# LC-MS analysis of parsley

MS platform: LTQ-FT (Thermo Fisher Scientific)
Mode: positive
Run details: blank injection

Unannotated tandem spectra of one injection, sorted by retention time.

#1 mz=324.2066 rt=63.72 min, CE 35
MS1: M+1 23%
212.154 27
268.199 999

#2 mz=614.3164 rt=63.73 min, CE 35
263.070 624
338.086 219
359.282 193
375.304 413
378.405 245
395.422 437
405.104 376
430.041 308
443.747 289
452.461 474
508.320 225
518.144 301
530.695 457
555.562 270
570.126 421
577.996 467
578.910 230
595.560 466
596.183 999
597.570 280
605.069 799
611.780 279

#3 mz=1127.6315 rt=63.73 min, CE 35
916.856 358
958.183 283
993.295 429
1069.401 761
1082.527 176
1086.040 135
1089.138 387
1091.466 378
1109.174 999

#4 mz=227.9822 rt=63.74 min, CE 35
84.896 12
109.140 42
114.975 11
116.119 12
143.087 13
155.080 15
170.183 14
171.145 15
186.937 999
200.148 33
209.100 52
210.147 165
211.193 22

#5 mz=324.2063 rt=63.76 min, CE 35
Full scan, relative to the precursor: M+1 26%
212.124 33
268.172 999

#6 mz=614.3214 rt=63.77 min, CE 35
251.210 103
325.193 78
327.085 87
357.350 167
358.267 112
363.651 174
382.357 230
461.074 171
514.221 404
551.102 132
555.995 124
560.584 236
567.551 270
568.810 229
571.225 146
585.471 120
592.940 443
595.587 999
596.307 933
597.164 269
605.098 111
611.391 268

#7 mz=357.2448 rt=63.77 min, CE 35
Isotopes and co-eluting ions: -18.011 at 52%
118.983 27
163.019 23
170.912 30
213.140 31
241.135 47
242.992 28
245.283 83
259.282 26
263.242 96
273.094 45
297.311 36
310.673 78
312.291 25
313.170 22
315.730 307
321.243 164
328.968 85
334.145 28
337.109 23
338.800 999
340.300 45
349.276 35

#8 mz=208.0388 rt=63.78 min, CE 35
119.939 13
133.118 67
134.125 71
137.838 48
151.056 88
152.089 121
165.191 14
166.907 999
185.024 216
186.846 13
189.926 14
190.962 13

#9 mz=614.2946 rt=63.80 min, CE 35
292.314 99
301.231 51
319.130 71
351.333 59
365.435 58
370.203 110
480.805 55
523.711 95
533.556 125
534.298 58
539.441 220
550.907 84
567.018 51
568.009 161
570.519 99
572.844 262
577.732 137
578.733 81
581.921 102
593.245 326
596.018 999
597.281 87

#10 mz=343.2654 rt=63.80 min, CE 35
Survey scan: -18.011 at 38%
283.265 11
307.214 25
325.302 999

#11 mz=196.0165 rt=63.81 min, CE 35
81.063 30
83.052 14
97.000 27
109.986 43
111.146 14
111.991 21
132.979 35
134.928 19
136.169 16
137.073 31
138.041 861
139.073 206
140.111 18
151.146 42
151.914 74
154.811 999
163.057 21
167.924 51
172.935 47
177.141 114
178.090 97
179.179 28

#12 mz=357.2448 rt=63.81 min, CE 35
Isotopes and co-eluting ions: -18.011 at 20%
175.043 13
245.273 21
263.217 33
283.334 13
300.938 11
303.217 13
311.165 11
313.207 16
315.790 40
321.361 82
339.271 999

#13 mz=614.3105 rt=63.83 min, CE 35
221.278 149
231.044 122
298.168 128
327.403 227
345.218 81
374.296 156
380.311 82
425.332 112
458.095 141
514.285 239
525.668 236
529.506 235
539.644 491
567.827 155
572.931 134
575.314 105
577.239 233
578.275 151
584.027 354
588.210 409
595.892 999
597.047 693

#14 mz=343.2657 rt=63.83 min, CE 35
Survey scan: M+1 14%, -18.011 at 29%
243.201 13
247.305 17
301.937 13
307.369 27
314.372 67
324.377 94
325.329 999

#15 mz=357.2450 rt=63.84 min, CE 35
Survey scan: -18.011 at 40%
121.111 14
149.035 16
226.929 16
245.293 38
255.223 12
297.298 11
311.292 12
315.063 18
315.966 78
321.371 123
339.267 999

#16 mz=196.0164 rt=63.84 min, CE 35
89.041 30
93.115 31
95.014 22
96.933 18
106.879 11
110.070 32
133.078 29
135.063 46
138.083 833
139.009 128
151.089 25
152.035 70
152.969 20
154.837 999
159.193 25
163.043 16
168.012 23
172.787 18
177.121 180
178.068 132

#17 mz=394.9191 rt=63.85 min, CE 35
179.030 18
180.190 15
229.046 17
253.235 42
267.212 16
281.215 26
309.251 18
311.199 14
318.000 29
334.168 15
335.288 16
336.328 14
337.240 27
339.304 20
349.219 31
353.211 18
357.108 17
359.240 24
367.842 41
373.900 18
376.461 331
377.349 999

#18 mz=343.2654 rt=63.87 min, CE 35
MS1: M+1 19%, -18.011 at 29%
302.127 11
307.205 31
315.340 23
325.313 999

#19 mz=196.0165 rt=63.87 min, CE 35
89.014 51
91.023 16
95.033 27
110.003 26
120.963 28
124.098 30
133.041 47
135.038 23
137.907 999
138.999 111
150.052 29
150.959 60
151.935 80
154.947 948
161.163 19
167.159 25
168.026 54
172.792 22
177.016 136
178.144 126
178.963 18
183.850 42

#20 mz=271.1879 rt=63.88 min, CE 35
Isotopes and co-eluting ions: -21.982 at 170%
77.040 22
122.846 18
129.052 24
142.917 62
147.032 70
155.073 20
157.100 38
161.035 26
165.069 37
171.108 21
172.921 25
182.974 21
193.051 29
201.112 22
211.172 37
215.003 53
224.888 20
229.113 64
230.037 64
238.937 22
253.204 999
254.200 64

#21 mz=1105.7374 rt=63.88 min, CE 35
442.972 819
1005.809 396
1032.650 999
1045.238 373
1070.060 319
1076.108 766
1080.220 349
1083.687 179
1087.717 201
1091.152 270

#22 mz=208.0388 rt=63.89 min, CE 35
89.097 11
94.938 11
107.069 22
133.142 34
134.067 37
138.148 93
151.015 35
152.038 124
156.884 37
166.966 999
178.967 11
179.791 31
184.993 265
187.209 29
189.140 18
190.140 49
191.149 25
198.951 39

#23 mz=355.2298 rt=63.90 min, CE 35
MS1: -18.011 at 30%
133.163 11
145.126 15
149.027 34
161.144 23
199.023 11
225.080 20
236.200 11
241.217 12
243.265 13
261.160 24
267.233 18
277.219 12
285.254 12
297.251 13
309.251 25
313.304 64
313.960 316
319.212 44
327.308 84
332.675 15
337.346 999
342.923 11

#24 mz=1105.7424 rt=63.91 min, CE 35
763.530 255
805.965 222
880.575 506
999.233 331
1060.786 70
1086.112 999
1087.001 268
1087.907 905

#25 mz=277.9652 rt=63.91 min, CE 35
119.072 74
135.159 92
149.144 157
150.106 97
151.150 53
168.068 41
173.185 40
175.132 62
177.064 49
217.100 78
219.188 77
231.086 368
235.177 999
236.230 248
237.077 768
241.127 88
245.077 49
250.170 65
255.207 44
259.173 417
260.062 290
260.972 42

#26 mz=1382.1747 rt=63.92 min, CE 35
1363.265 999

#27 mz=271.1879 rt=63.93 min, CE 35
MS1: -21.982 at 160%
94.920 19
137.014 24
143.030 18
147.152 38
151.114 23
157.111 63
169.069 25
171.111 21
177.040 22
185.185 19
193.186 54
197.014 46
211.222 18
225.094 27
227.238 32
229.106 43
229.954 30
243.094 32
247.791 20
253.107 999
254.130 23
262.281 35

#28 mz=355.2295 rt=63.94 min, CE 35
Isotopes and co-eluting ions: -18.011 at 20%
147.035 13
149.147 35
175.133 12
181.177 13
188.926 10
235.079 15
243.287 41
251.098 12
267.165 27
295.282 11
301.243 11
309.288 18
313.776 361
319.291 46
320.313 24
337.291 999
338.352 17

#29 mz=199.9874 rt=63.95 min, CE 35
83.070 18
84.095 30
97.059 20
98.081 19
107.052 19
108.117 13
122.141 15
158.877 999
181.127 14
182.100 17

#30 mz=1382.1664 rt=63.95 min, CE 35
1255.824 999
1359.137 372
